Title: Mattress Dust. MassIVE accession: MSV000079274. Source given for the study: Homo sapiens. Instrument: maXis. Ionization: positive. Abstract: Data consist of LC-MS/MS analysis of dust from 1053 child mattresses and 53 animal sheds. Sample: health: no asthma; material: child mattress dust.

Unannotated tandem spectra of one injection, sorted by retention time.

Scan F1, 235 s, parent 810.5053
246.1666/2
264.1806/3
352.2287/6
396.2593/8
440.2874/12
484.3132/7
528.3398/3
529.3383/4
616.3836/3
810.5038/100

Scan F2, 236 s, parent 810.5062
264.1797/5
308.2073/5
396.2550/12
440.2821/6
441.2863/6
484.3055/5
528.3350/9
810.5052/100

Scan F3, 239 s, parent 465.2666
177.0517/5
234.1131/4
292.1968/5
322.2178/4
416.7447/4
427.7383/8
451.2246/6
465.2664/100

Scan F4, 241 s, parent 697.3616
697.3605/100

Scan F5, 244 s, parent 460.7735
114.0903/39
176.1277/18
276.1635/18
297.6755/45
298.1786/18
319.6885/39
320.1899/14
341.6982/24
352.2318/17
393.2085/17
396.2599/15
437.2357/17
440.2867/28
460.7725/100

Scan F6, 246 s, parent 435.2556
147.0430/22
204.1024/14
218.1170/5
292.2003/14
421.2112/5
435.2555/100

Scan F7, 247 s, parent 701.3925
133.0831/1
701.3924/100

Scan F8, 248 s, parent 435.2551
119.0485/7
147.0428/24
204.1000/10
207.0500/4
218.1138/5
292.1997/12
421.2112/12
435.2555/100

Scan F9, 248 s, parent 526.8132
114.0910/21
290.1920/22
305.1576/21
334.2235/20
341.7002/21
363.7131/31
385.7282/43
393.2093/23
407.7405/54
408.2450/47
429.7546/42
437.2355/29
481.2624/35
526.8115/100

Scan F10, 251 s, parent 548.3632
133.0829/33
349.1826/61
363.7128/50
385.7269/88
386.2282/48
393.2106/67
407.7402/100
408.2412/48
422.2743/30
429.7543/81
430.2554/33
437.2355/50
451.7702/56
466.2972/32

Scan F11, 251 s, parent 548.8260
305.1548/19
363.7137/24
385.7274/33
386.2283/26
393.2084/26
407.7405/51
408.2430/36
422.2747/21
429.7563/37
430.2552/19
437.2355/24
451.7690/39
481.2587/25
548.8261/100

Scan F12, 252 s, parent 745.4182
745.4188/100

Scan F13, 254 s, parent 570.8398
349.1840/19
363.7128/23
385.7281/33
393.2099/18
407.7433/35
408.2402/26
429.7555/50
430.2563/20
437.2345/24
451.7681/38
452.2687/22
473.7792/26
481.2622/18
570.8384/100

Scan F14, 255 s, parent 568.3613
220.1532/34
363.7152/31
364.2164/32
385.7281/51
386.2274/32
407.7409/95
408.2398/35
422.2738/35
429.7541/100
437.2365/58
451.7683/81
452.2673/32
473.7800/72
481.2655/35

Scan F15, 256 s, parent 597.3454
227.0587/4
409.2002/3
415.1671/2
595.3165/3
597.3456/100

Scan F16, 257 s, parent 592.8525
393.2125/16
407.7401/21
408.2405/21
429.7526/40
430.2526/19
437.2347/20
451.7636/46
452.2681/19
473.7803/40
474.2817/21
481.2638/21
495.7929/26
525.2859/19
592.8517/100

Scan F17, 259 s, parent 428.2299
145.0156/4
177.1095/7
202.1039/4
240.1119/5
251.0821/4
277.0919/7
425.2145/5
425.7193/7
426.2203/7
426.7258/6
428.2289/100

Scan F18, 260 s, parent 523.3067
177.1154/4
520.2634/4
520.7558/4
523.3072/100

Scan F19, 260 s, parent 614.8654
385.7295/14
407.7393/16
429.7540/32
430.2535/14
437.2325/19
451.7653/31
452.2658/13
473.7772/23
474.2899/16
481.2600/17
496.2924/13
517.8062/16
525.2874/14
614.8638/100

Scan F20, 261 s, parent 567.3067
220.1506/68
349.1859/49
393.2094/54
437.2346/44
481.2625/31
564.2916/100
564.7908/76
565.2946/46

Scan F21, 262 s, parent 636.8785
349.1817/17
393.2059/16
407.7408/17
429.7576/24
451.7650/46
452.2680/16
473.7817/37
474.2826/16
481.2597/22
495.7960/43
496.2960/18
517.8090/12
525.2895/16
636.8781/100

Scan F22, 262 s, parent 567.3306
349.1787/2
393.2215/3
564.2844/2
564.7946/4
565.3126/3
565.7937/2
567.3337/100

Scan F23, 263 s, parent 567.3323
133.0852/2
564.7863/3
565.3073/3
567.3347/100

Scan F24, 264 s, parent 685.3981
400.1976/2
647.8588/3
683.3516/2
685.3968/100

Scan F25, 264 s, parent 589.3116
155.0668/5
217.0985/5
261.1293/6
349.1813/11
393.2119/9
400.1983/6
437.2354/6
481.2534/6
489.2598/5
564.2800/6
586.3027/18
586.8044/15
587.3039/11
589.3113/100

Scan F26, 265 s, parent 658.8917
349.1791/15
393.2104/20
407.7422/11
429.7515/20
451.7674/37
452.2726/17
473.7798/40
474.2849/19
481.2635/20
495.7906/51
496.2929/12
517.8046/27
518.3130/16
658.8911/100

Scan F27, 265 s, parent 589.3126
133.0833/11
349.1754/7
393.2115/7
503.2417/5
564.7894/6
565.2809/6
586.3062/17
586.7988/15
589.3115/100

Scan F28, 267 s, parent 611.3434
133.0866/21
177.1144/25
261.1288/22
305.1572/42
349.1893/23
363.7115/22
393.2057/36
437.2380/32
481.2562/30
525.2861/39
608.3179/86
608.8176/100
609.3135/80
609.8051/32

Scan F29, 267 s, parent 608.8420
133.0849/77
217.1021/53
233.0649/39
261.1272/44
277.0978/54
305.1549/59
331.1694/42
349.1820/51
393.2040/70
394.2045/33
437.2328/52
481.2599/100
586.8062/34
607.2840/46

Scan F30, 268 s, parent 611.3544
133.0842/2
305.1546/2
349.1778/2
393.2128/2
437.2355/2
481.2584/2
608.3205/5
608.8160/4
609.3179/5
609.8212/1
611.3604/100

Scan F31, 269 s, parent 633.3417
133.0846/8
177.1107/5
261.1276/6
305.1545/6
349.1783/5
393.2000/5
437.2311/8
630.3295/19
630.8300/10
631.3292/23
631.8304/6
633.3361/100

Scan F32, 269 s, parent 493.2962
133.0838/11
144.0766/5
177.1118/9
189.0413/6
233.0713/7
277.0881/5
491.2599/28
491.7622/10
493.2970/100

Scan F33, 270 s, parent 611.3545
177.1113/3
243.1191/4
481.2647/3
608.3148/5
608.8163/7
609.3234/6
611.3591/100

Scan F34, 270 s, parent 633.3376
133.0859/5
177.1081/5
305.1589/6
349.1815/8
393.2093/10
437.2292/8
477.2361/5
481.2620/5
525.2796/6
630.3289/25
630.8324/17
631.3275/16
631.8284/4
633.3368/100

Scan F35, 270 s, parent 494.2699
133.0824/12
144.0765/7
177.1115/10
188.1017/5
189.0410/5
491.2543/15
491.7700/6
492.2694/8
494.2696/100

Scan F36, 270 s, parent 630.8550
133.0844/100
217.1082/40
243.1155/41
349.1809/63
393.2103/87
437.2352/34
438.2336/30
481.2668/71
525.2869/28
608.3074/33
609.3035/34

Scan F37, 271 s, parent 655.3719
133.0879/2
217.0986/3
243.1186/2
305.1573/2
393.2127/2
437.2316/3
473.7761/2
481.2656/2
630.3225/2
652.3420/5
652.8454/8
653.3479/4
653.8489/5
655.3814/100

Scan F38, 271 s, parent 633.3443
133.0859/10
177.1084/15
199.0880/6
261.1217/5
393.2108/6
437.2427/9
481.2708/7
630.3287/18
630.8274/14
631.3285/18
631.8376/8
633.3365/100

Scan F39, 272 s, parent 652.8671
133.0854/100
134.0855/21
155.0658/22
217.1016/28
261.1338/29
305.1547/46
349.1801/33
393.2053/44
437.2365/51
481.2645/58
482.2659/22
525.2943/23

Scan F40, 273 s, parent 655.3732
133.0848/2
261.1270/3
262.1367/2
305.1552/3
349.1793/2
393.2068/2
437.2386/5
481.2641/3
525.2859/2
652.3378/8
652.8453/6
653.3432/6
653.8575/3
655.3803/100

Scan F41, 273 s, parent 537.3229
535.3066/4
537.3223/100

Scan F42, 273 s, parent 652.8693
113.0574/52
129.0888/69
133.0871/72
177.1119/73
305.1568/45
306.1568/48
349.1836/49
393.2070/74
437.2431/71
481.2593/98
525.2828/56
630.3279/57
650.3688/100
651.3688/57

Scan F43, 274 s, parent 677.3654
133.0841/7
305.1525/8
349.1835/5
393.2078/4
437.2401/8
481.2663/10
520.2754/3
525.2841/6
652.8545/3
674.3567/19
674.8561/25
675.3527/11
675.8608/6
677.3648/100

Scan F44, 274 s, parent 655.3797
111.0436/3
133.0855/8
177.1115/8
243.1193/5
287.1437/3
481.2598/4
569.3135/3
652.3411/11
652.8313/3
653.3472/5
655.3820/100

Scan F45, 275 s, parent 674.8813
133.0859/95
173.0796/53
177.1129/51
217.0972/43
261.1346/51
305.1548/100
349.1802/88
393.2126/85
437.2382/65
481.2607/98
482.2711/41
525.2945/50
547.2768/60
652.3349/65

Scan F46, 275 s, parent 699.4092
133.0856/5
437.2346/3
655.8481/4
696.3651/4
696.8660/3
697.3681/6
699.4111/100

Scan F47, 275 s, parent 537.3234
144.0714/6
188.0959/6
535.2885/10
537.3243/100

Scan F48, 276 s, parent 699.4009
349.1801/3
393.2086/2
437.2340/3
481.2705/3
482.2586/2
525.2941/2
655.3427/2
696.3685/7
696.8741/6
697.3646/6
699.4064/100

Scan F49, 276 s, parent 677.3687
133.0847/16
177.1104/13
305.1566/6
349.1878/7
419.2170/5
481.2605/7
674.3569/16
674.8576/16
675.3628/8
677.3640/100

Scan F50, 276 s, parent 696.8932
133.0858/100
177.1120/75
217.1028/86
239.1451/42
261.1291/39
287.1457/37
305.1540/69
349.1805/52
350.1859/37
393.2084/43
437.2325/94
481.2665/89
525.2966/44
694.3988/73

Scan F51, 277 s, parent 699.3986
133.0845/4
243.1281/3
261.1230/4
305.1613/3
481.2541/5
525.2822/3
570.3112/2
696.3691/10
696.8654/9
697.3636/7
697.8752/4
699.4025/100

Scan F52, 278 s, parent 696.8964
133.0838/75
177.1095/58
261.1270/42
305.1532/40
331.1705/35
349.1765/53
393.2028/57
437.2336/58
481.2635/100
525.2900/33
569.3068/44
694.3964/78

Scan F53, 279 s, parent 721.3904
133.0841/10
155.0698/5
261.1301/6
437.2365/11
481.2655/6
569.3154/5
718.3849/20
718.8846/14
719.3852/12
721.3884/100

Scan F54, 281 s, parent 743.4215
133.0856/8
177.1091/6
525.2891/5
740.4016/16
740.9045/10
741.4086/8
743.4266/100

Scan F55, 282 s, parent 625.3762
623.3329/4
623.3647/7
625.3770/100

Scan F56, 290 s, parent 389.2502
387.2035/5
387.7198/4
389.2501/100

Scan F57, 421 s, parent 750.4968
305.1513/1
314.2704/1
316.2715/1
349.1773/1
358.2864/1
393.2142/1
403.3231/1
536.4144/1
750.4972/100

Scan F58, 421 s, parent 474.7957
189.0385/8
233.0707/8
261.1266/6
305.1582/7
322.7186/8
344.7324/11
345.2314/7
349.1818/16
366.7433/7
388.7589/7
402.3190/7
437.2306/12
446.3450/9
474.7939/100

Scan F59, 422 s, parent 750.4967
277.1013/1
305.1568/1
349.1833/2
393.2074/1
750.4980/100

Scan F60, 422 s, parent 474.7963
189.0445/9
217.1028/9
233.0680/11
261.1274/10
305.1541/16
322.7170/26
344.7319/25
349.1821/8
366.7423/11
393.2044/11
402.3228/11
437.2312/9
446.3476/14
474.7948/100
